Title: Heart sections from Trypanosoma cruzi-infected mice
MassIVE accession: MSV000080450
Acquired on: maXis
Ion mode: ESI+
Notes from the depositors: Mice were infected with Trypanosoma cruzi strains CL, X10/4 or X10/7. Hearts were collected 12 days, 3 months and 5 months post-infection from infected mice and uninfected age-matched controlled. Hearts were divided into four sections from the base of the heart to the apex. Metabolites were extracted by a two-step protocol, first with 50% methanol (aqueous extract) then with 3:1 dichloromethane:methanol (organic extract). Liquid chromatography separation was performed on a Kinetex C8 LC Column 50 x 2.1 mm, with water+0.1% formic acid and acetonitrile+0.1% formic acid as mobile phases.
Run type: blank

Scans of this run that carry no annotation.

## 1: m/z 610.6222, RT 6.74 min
81.0702   0.04
124.9996   0.14
184.0742   0.40
281.2967   0.06
282.2793   1.00
283.2832   0.20
299.3081   0.09
300.3125   0.04
309.3284   0.10
310.3115   0.90
311.3113   0.17
327.3374   0.09
328.3388   0.04
565.5667   0.14

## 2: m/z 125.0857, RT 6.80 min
81.0511   0.05
83.0595   1.00
84.0486   0.11
97.0777   0.08
107.0614   0.12
125.0832   0.89

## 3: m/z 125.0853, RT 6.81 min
74.9376   0.07
81.0506   0.18
83.0593   1.00
84.0567   0.43
85.0477   0.08
85.0772   0.11
107.0617   0.24
110.0815   0.08
116.9722   0.08
125.0836   0.86

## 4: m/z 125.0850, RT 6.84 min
74.9332   0.05
81.0524   0.04
81.0678   0.02
83.0600   1.00
84.0607   0.20
97.0737   0.04
107.0588   0.16
108.0550   0.03
108.0724   0.03
123.0656   0.03
125.0828   0.46

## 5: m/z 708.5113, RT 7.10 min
251.0465   0.20
327.0757   0.45
328.0795   0.17
383.1403   0.53
384.1441   0.17
439.2028   0.59
495.2659   1.00
496.2713   0.33
551.3298   0.46
552.3360   0.19
607.3895   0.42
608.3981   0.16
663.4523   0.30
708.5143   0.15

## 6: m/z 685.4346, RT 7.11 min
87.0442   0.05
163.1088   0.02
184.0743   0.03
251.0505   0.03
308.1179   0.03
327.0807   0.07
439.2022   0.03
495.2711   0.02
496.2694   0.03
497.2692   0.02
553.3007   0.02
553.3351   0.02
608.3943   0.03
685.4347   1.00

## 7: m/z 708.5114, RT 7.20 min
147.1154   0.20
251.0461   0.41
327.0773   1.00
328.0803   0.21
383.1391   0.81
384.1444   0.23
439.2016   0.93
440.2086   0.27
495.2661   0.89
496.2680   0.33
551.3279   0.46
552.3334   0.19
607.3910   0.51
663.4528   0.45

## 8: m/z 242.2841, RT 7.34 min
78.0055   0.04
85.0993   0.07
86.0945   0.04
115.0085   0.05
125.9901   0.05
129.0482   0.10
131.0234   0.10
145.0412   0.09
147.0368   0.05
167.0989   0.05
199.1070   0.05
242.2859   1.00

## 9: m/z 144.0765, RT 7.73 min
84.0416   0.07
97.0399   0.08
98.9525   0.13
120.9803   0.07
121.9653   1.00
123.9398   0.03
131.9594   0.11

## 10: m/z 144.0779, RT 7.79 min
85.0395   0.26
121.9653   1.00
124.1589   0.10
126.9725   0.15
131.9583   0.04

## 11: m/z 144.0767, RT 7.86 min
85.0393   0.39
101.0782   0.08
121.9663   1.00
131.0679   0.05
131.9601   0.23
144.0798   0.03

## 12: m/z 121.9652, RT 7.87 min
78.0321   0.22
80.0496   1.00
82.0501   0.22
83.0578   0.57
95.0622   0.19
96.0435   0.11
98.9383   0.21
106.0247   0.15
106.0784   0.16
107.0708   0.19
121.9647   0.86

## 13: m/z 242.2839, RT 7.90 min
82.0402   0.06
94.0653   0.05
111.0349   0.08
112.0611   0.05
113.0145   0.09
129.0463   0.16
145.0396   0.07
157.0616   0.05
165.0920   0.04
170.0827   0.04
199.1138   0.04
201.1134   0.05
227.1131   0.06
242.2852   1.00

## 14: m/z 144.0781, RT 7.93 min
85.0410   0.11
98.9485   0.05
115.0537   0.06
116.9724   0.04
121.9660   1.00
123.9638   0.03
131.9588   0.17

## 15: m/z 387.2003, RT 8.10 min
98.0635   0.05
199.0889   0.12
229.1162   0.17
250.0402   0.14
253.1469   0.06
341.1913   0.08
369.1270   0.09
369.2394   0.06
385.2517   0.07
385.2970   0.16
387.2038   1.00

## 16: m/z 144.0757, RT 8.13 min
85.0388   0.25
98.9500   0.13
120.0645   0.03
121.9656   1.00
122.1105   0.05
131.9593   0.10
144.0782   0.17

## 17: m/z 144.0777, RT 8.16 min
85.0380   0.22
103.9550   0.07
108.0836   0.09
121.9651   1.00

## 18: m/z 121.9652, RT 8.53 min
80.0481   0.26
82.0649   0.31
95.0654   0.27
103.9549   0.10
110.0578   0.28
121.9644   1.00

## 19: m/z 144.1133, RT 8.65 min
80.9347   0.06
84.0443   0.10
85.0408   0.59
98.0609   0.09
118.9638   0.06
121.9650   1.00
124.9665   0.08
132.9667   0.11

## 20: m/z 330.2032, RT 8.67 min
83.0593   0.32
91.0517   0.10
107.0623   0.15
109.0415   0.10
121.0757   0.11
124.0877   1.00
148.0855   0.15
165.1147   0.59
166.1012   0.11
176.0815   0.17
207.1258   0.40
216.1813   0.13
231.1297   0.10
328.2471   0.10

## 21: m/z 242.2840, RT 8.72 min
113.0169   0.14
130.0353   0.11
186.0912   0.11
186.1148   0.09
198.0679   0.08
199.1009   0.10
242.2852   1.00

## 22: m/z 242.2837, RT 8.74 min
113.0165   0.16
115.0104   0.05
127.0308   0.07
129.0337   0.05
131.0240   0.04
160.1214   0.05
199.2329   0.05
201.1165   0.04
242.2860   1.00

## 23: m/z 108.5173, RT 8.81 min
84.0044   0.19
92.9511   0.14
93.0093   0.13
97.0073   0.60
98.0070   0.15
98.9665   0.20
102.9565   0.12
106.0150   1.00
106.1328   0.08
107.0124   0.14

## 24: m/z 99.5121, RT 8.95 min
87.0038   0.10
88.0077   0.14
92.9468   0.20
95.9666   0.11
96.0144   0.11
97.0092   1.00
97.9520   0.12
98.0043   0.31

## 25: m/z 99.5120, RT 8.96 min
74.9383   0.45
78.9994   0.75
84.0045   0.95
86.0336   0.20
88.0032   0.55
88.9999   0.60
92.9481   0.38
97.0097   0.51
98.0066   1.00

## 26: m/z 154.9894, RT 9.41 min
77.0063   0.14
90.9469   1.00
94.8962   0.11
100.9435   0.17
108.9509   0.11
112.9523   0.15
113.9631   0.19
114.0637   0.11
130.9649   0.13
131.0202   0.17
131.9440   0.09
131.9736   0.19
134.0115   0.15
140.1394   0.05

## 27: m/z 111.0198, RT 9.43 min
87.0042   0.65
88.0055   0.17
88.0226   0.05
90.9447   0.06
96.0099   1.00
97.0095   0.14
98.0077   0.11
99.0143   0.04
99.9471   0.18
105.0142   0.13
106.0147   0.17
106.9630   0.10
107.0118   0.04
108.9614   0.06

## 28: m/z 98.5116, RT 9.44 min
74.9964   0.09
83.9997   0.08
87.0031   0.39
90.9460   0.24
95.0147   0.15
96.0079   1.00
97.0113   0.08

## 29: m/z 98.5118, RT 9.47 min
74.9968   0.20
84.0046   0.17
87.0035   1.00
87.0419   0.05
88.9522   0.13
90.9485   0.20
93.0074   0.19
95.0103   0.20
95.9791   0.12
96.0082   0.89

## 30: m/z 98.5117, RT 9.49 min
81.9410   0.13
85.0007   0.12
87.0040   1.00
90.9460   0.56
91.9453   0.10
93.0069   0.26
96.0067   0.39
96.0819   0.07
97.0086   0.26
